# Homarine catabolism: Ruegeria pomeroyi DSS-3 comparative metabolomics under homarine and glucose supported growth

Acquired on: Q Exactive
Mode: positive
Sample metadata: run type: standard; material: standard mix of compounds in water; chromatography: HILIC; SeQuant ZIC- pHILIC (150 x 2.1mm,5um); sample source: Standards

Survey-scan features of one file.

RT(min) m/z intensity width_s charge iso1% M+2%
8.00 476.385 5.8e4 7 - - -
8.00 123.951 4.9e4 14 - - -
8.01 116.107 5.9e4 12 - - -
8.01 337.983 4.2e4 7 - - -
8.03 141.051 2.7e5 7 - - -
8.03 81.045 2.4e5 40 - - -
8.03 87.056 2.4e5 4 - - -
8.03 84.057 2.4e5 6 - - -
8.03 90.092 2.0e5 6 - - -
8.03 142.060 2.0e5 5 - - -
8.03 128.076 1.7e5 5 - - -
8.03 222.097 1.7e5 4 - - -
8.03 88.051 1.5e5 8 - - -
8.03 147.076 1.4e5 4 - - -
8.03 113.108 1.3e5 8 - - -
8.03 134.071 1.3e5 3 - - -
8.03 100.040 1.3e5 11 - - -
8.03 128.070 1.3e5 9 - - -
8.03 91.051 1.2e5 3 - - -
8.03 116.071 1.1e5 9 - - -
8.03 279.159 6.8e4 17 - - -
8.03 96.045 6.5e4 17 - - -
8.03 107.061 6.3e4 8 - - -
8.04 126.895 1.0e5 19 - - -
8.04 294.206 4.9e4 28 - - -
8.06 94.053 5.0e4 4 - - -
8.07 88.113 6.8e4 13 - - -
8.07 226.781 5.2e4 15 - - -
8.07 211.057 4.7e4 9 - - -
8.09 138.625 1.2e5 19 - - -
8.09 139.477 1.1e5 10 - - -
8.09 217.028 1.1e5 14 - - -
8.09 429.150 7.2e4 15 - - -
8.11 161.096 5.8e4 14 - - -
8.11 213.093 4.9e4 8 - - -
8.12 218.139 2.4e5 5 - - -
8.12 99.056 2.4e5 5 - - -
8.12 127.087 1.3e5 5 - - -
8.12 112.051 1.0e5 12 - - -
8.12 230.248 4.9e4 41 - - -
